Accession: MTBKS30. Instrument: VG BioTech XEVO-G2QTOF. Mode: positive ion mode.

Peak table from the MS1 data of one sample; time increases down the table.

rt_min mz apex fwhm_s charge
6.16 158.000 3.9e2 7 -
6.16 267.173 3.2e2 5 -
6.16 452.260 2.3e2 2 -
6.16 462.195 2.1e2 5 -
6.16 161.129 1.6e2 6 -
6.17 255.196 8.6e2 6 -
6.17 707.359 7.6e2 3 -
6.17 625.257 6.1e2 6 -
6.17 283.162 4.8e2 6 -
6.17 237.182 4.6e2 7 -
6.17 405.276 4.6e2 8 -
6.17 503.252 3.4e2 3 -
6.17 571.323 3.3e2 7 -
6.17 548.298 3.2e2 6 -
6.17 767.366 2.2e2 4 -
6.17 202.168 2.1e2 5 -
6.17 452.238 2.0e2 7 -
6.17 175.145 2.0e2 5 -
6.17 219.179 1.8e2 8 -
6.18 459.312 5.5e2 5 -
6.18 424.293 3.6e2 10 -
6.18 288.239 3.1e2 10 -
6.18 397.129 3.0e2 7 -
6.18 483.225 2.5e2 5 -
6.18 172.108 2.2e2 5 -
6.18 583.217 2.0e2 7 -
6.18 689.355 1.7e2 6 -
6.18 503.241 1.6e2 7 -
6.18 221.192 1.5e2 5 -
6.18 545.258 1.4e2 5 -
6.20 537.247 4.0e2 6 -
6.20 533.211 3.4e2 5 -
6.20 147.117 3.3e2 10 -
6.20 690.365 2.6e2 6 -
6.20 616.360 2.1e2 8 -
6.22 426.297 6.7e2 4 -
6.22 536.239 5.7e2 7 -
6.22 127.038 5.2e2 7 -
6.22 549.279 4.1e2 4 -
6.22 145.048 3.1e2 3 -
6.22 537.312 2.8e2 6 -
6.22 461.324 1.8e2 5 -
6.22 499.228 1.4e2 9 -
6.23 455.281 5.5e2 5 -
6.23 517.226 5.1e2 7 -
6.23 1041.519 4.8e2 3 -
6.23 1057.554 4.0e2 4 -
6.23 1072.520 3.0e2 4 -
6.23 217.194 2.9e2 15 -
6.23 550.269 2.2e2 4 -
6.23 419.254 1.9e2 10 -
6.23 503.270 1.7e2 7 -
6.23 109.030 1.4e2 6 -
6.25 1071.492 5.2e2 7 -
6.25 614.299 5.0e2 7 1
6.25 1055.495 3.7e2 7 1
6.25 607.199 3.7e2 5 -
6.25 269.193 3.5e2 9 -
6.25 1071.542 2.4e2 4 -
6.25 425.270 2.4e2 7 -
6.25 1021.493 2.3e2 7 -
6.25 436.264 2.2e2 8 -
6.25 488.274 2.0e2 7 -
6.25 537.259 1.6e2 6 -
6.25 690.381 1.3e2 5 -
6.27 421.234 4.1e2 3 -
6.27 457.295 3.5e2 5 -
6.27 365.143 3.3e2 6 -
6.27 451.228 3.1e2 9 -
6.27 224.167 2.4e2 11 -
6.27 175.148 2.1e2 9 -
6.27 586.278 2.0e2 5 -
6.27 345.208 1.4e2 8 -
6.28 449.228 4.5e2 11 -
6.28 187.145 2.8e2 4 -
6.28 1055.523 2.4e2 7 -
6.28 173.131 2.4e2 17 -
6.28 417.247 2.1e2 8 -
6.28 149.132 2.0e2 14 -
6.29 547.204 7.8e2 5 -
6.29 243.210 5.5e2 4 -
6.29 489.278 4.0e2 11 -
6.29 205.193 3.8e2 8 -
6.29 550.220 3.4e2 5 -
6.29 267.169 3.3e2 6 -
6.29 565.213 2.6e2 7 -
6.29 187.150 1.6e2 7 -
6.29 209.153 1.6e2 7 -
6.29 487.246 1.5e2 2 -
6.29 588.341 1.5e2 6 -
6.30 505.184 7.1e2 5 -
6.30 535.290 5.7e2 12 1
6.30 411.330 5.6e2 6 -
6.30 600.285 4.3e2 4 -
6.30 489.270 4.2e2 5 -
6.30 733.362 3.1e2 8 -
6.30 431.223 2.3e2 8 -
6.30 733.388 1.8e2 12 -
6.30 660.373 1.7e2 5 -
6.30 169.124 1.6e2 9 -
6.30 205.189 1.5e2 5 -
6.30 189.165 1.4e2 5 -
6.30 95.084 1.4e2 9 -
6.31 567.224 3.9e2 6 -
6.31 429.337 3.7e2 5 1
6.31 287.201 3.6e2 4 -
6.31 583.227 1.7e2 14 -
6.31 283.240 1.5e2 8 -
6.31 607.222 1.4e2 5 -
6.33 549.270 4.2e2 9 -
6.33 527.250 3.1e2 9 -
6.33 425.261 2.8e2 9 -
6.33 109.100 2.7e2 5 -
6.33 110.017 2.5e2 8 -
6.33 625.248 1.7e2 9 -
6.33 251.181 1.5e2 6 -
6.35 426.305 8.7e2 6 -
6.35 527.235 8.1e2 6 -
6.35 393.228 7.7e2 4 -
6.35 151.075 3.1e2 4 -
6.35 445.256 1.9e2 12 -
6.35 271.203 1.7e2 11 -
6.36 506.311 9.0e2 6 1
6.36 535.342 6.5e2 6 -
6.36 1022.617 3.0e2 4 -
6.36 155.081 1.5e2 9 -
6.38 169.975 1.8e2 14 -
6.39 613.308 7.0e2 4 -
6.39 415.225 5.8e2 6 -
6.39 268.180 4.5e2 9 -
6.39 571.341 1.9e2 6 -
6.39 139.074 1.9e2 6 -
6.39 186.954 1.8e2 7 -
6.39 157.102 1.6e2 10 -
6.41 283.168 8.8e2 6 -
6.41 185.080 4.0e2 7 -
6.41 518.310 3.2e2 4 -
6.41 543.285 2.3e2 11 -
6.41 530.302 2.2e2 6 -
6.41 603.349 1.7e2 6 -
6.43 269.229 7.1e2 4 -
6.43 187.057 4.1e2 4 -
6.43 709.375 3.3e2 6 -
6.43 288.240 1.8e2 10 -
6.43 893.450 1.5e2 5 -
6.46 535.289 3.3e2 10 -
6.46 459.304 2.9e2 7 -
6.46 837.433 2.5e2 5 -
6.46 125.093 2.2e2 9 -
6.46 1055.486 2.1e2 12 -
6.46 255.213 2.0e2 9 -
6.46 135.115 1.9e2 21 -
6.46 339.100 1.5e2 6 -
6.48 112.018 5.3e2 11 -
6.48 158.001 5.0e2 16 -
6.48 183.101 2.8e2 2 -
6.48 153.126 2.4e2 18 -
6.48 305.243 2.0e2 7 -
6.49 782.403 7.1e2 2 -
6.49 421.273 4.3e2 3 -
6.49 197.154 2.1e2 4 -
6.49 139.112 1.8e2 4 -
6.50 691.367 6.6e2 3 1
6.50 269.223 5.5e2 14 -
6.50 175.146 1.7e2 7 -
6.50 90.504 1.5e2 10 -
6.50 753.405 1.4e2 2 -
6.50 450.230 1.3e2 4 -
6.51 311.196 7.4e2 5 -
6.51 752.386 3.3e2 5 -
6.51 751.376 2.6e2 4 -
6.51 427.320 1.8e2 10 -
6.51 691.393 1.8e2 8 -
6.51 588.339 1.6e2 5 -
6.51 532.300 1.5e2 6 -
6.52 443.315 8.2e2 7 -
6.52 426.308 7.7e2 4 -
6.52 527.238 5.8e2 6 -
6.52 437.265 5.6e2 4 -
6.52 417.244 5.5e2 3 1
6.52 534.334 4.8e2 3 -
6.52 941.531 3.1e2 3 -
6.52 224.162 2.8e2 8 -
6.52 456.280 1.5e2 5 -
6.53 265.159 5.4e2 4 -
6.53 525.271 4.5e2 4 1
6.53 408.299 3.1e2 7 -
6.53 217.195 2.7e2 5 -
6.53 143.069 2.5e2 4 -
6.53 171.138 1.9e2 16 -
6.53 488.293 1.7e2 6 -
6.55 407.287 7.4e2 5 -
6.55 487.266 5.8e2 5 -
6.55 469.251 5.5e2 7 -
6.55 454.276 3.1e2 5 -
6.55 532.341 3.0e2 6 -
6.55 526.258 1.9e2 3 -
6.55 295.201 1.7e2 4 -
6.55 145.098 1.5e2 4 -
6.56 487.276 2.2e2 4 -
